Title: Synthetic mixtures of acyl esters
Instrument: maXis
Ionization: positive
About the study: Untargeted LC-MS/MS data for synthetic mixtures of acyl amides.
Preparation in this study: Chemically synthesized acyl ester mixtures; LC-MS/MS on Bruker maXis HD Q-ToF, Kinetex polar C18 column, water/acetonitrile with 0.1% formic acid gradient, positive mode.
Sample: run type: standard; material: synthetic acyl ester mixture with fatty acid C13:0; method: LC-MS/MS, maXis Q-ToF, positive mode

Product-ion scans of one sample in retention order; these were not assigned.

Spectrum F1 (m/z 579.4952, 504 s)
324.3212,0.041;
352.3526,0.024;
353.3592,0.019;
364.3558,0.117;
365.3628,0.049;
576.4144,0.050;
576.5409,0.015;
577.3867,0.046;
579.4962,1.000

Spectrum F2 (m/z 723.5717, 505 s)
509.3822,0.025;
510.3810,0.012;
720.5518,0.026;
721.4600,0.011;
721.5248,0.041;
723.5731,1.000

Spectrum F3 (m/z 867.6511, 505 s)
329.1536,0.025;
653.4606,0.142;
654.4713,0.072;
655.4659,0.026;
865.6636,0.034;
867.6525,1.000

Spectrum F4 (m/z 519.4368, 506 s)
277.1389,0.031;
282.2780,0.035;
516.3502,0.038;
517.2687,0.038;
517.3706,1.000;
519.4357,0.442

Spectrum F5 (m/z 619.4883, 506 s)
209.1171,0.022;
313.1749,0.027;
351.2499,0.132;
352.2520,0.021;
365.1940,0.017;
405.2941,0.132;
406.2980,0.021;
407.3210,0.017;
455.9888,0.019;
475.9870,0.016;
540.0065,0.066;
617.3802,0.020;
617.4575,0.020;
619.4897,1.000

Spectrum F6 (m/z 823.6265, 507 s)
609.4331,0.232;
610.4342,0.076;
611.4351,0.014;
823.6255,1.000

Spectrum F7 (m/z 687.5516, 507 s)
181.0830,0.077;
193.0811,0.057;
237.1119,0.048;
253.1396,0.045;
295.1150,0.042;
445.3320,0.047;
459.3411,0.052;
473.3570,0.198;
517.4242,0.264;
518.4246,0.090;
545.4462,0.044;
684.5679,0.083;
684.6393,0.056;
685.4356,0.143;
685.5363,0.097;
685.6507,0.052;
687.5526,1.000

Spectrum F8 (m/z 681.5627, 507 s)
465.3535,0.153;
466.3638,0.070;
678.4292,0.015;
678.4860,0.056;
678.5294,0.033;
679.5467,0.719;
681.5637,1.000

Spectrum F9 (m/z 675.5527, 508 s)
179.1014,0.028;
237.1417,0.038;
238.1488,0.028;
349.2331,0.027;
393.2978,0.057;
461.3592,0.067;
462.3612,0.025;
463.3363,0.069;
465.3577,0.144;
475.3747,0.036;
672.5239,0.031;
673.5389,0.753;
675.5521,1.000

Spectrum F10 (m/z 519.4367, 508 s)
349.1903,0.049;
517.2722,0.060;
517.3703,1.000;
519.4323,0.044

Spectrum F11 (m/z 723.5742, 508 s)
223.0975,0.028;
506.3535,0.024;
510.3845,0.021;
685.4293,0.024;
720.5505,0.019;
721.5063,0.129;
723.5754,1.000

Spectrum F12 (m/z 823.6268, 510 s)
255.1179,0.006;
609.4323,0.258;
610.4370,0.084;
611.4385,0.027;
820.5916,0.005;
821.6313,0.005;
823.6254,1.000
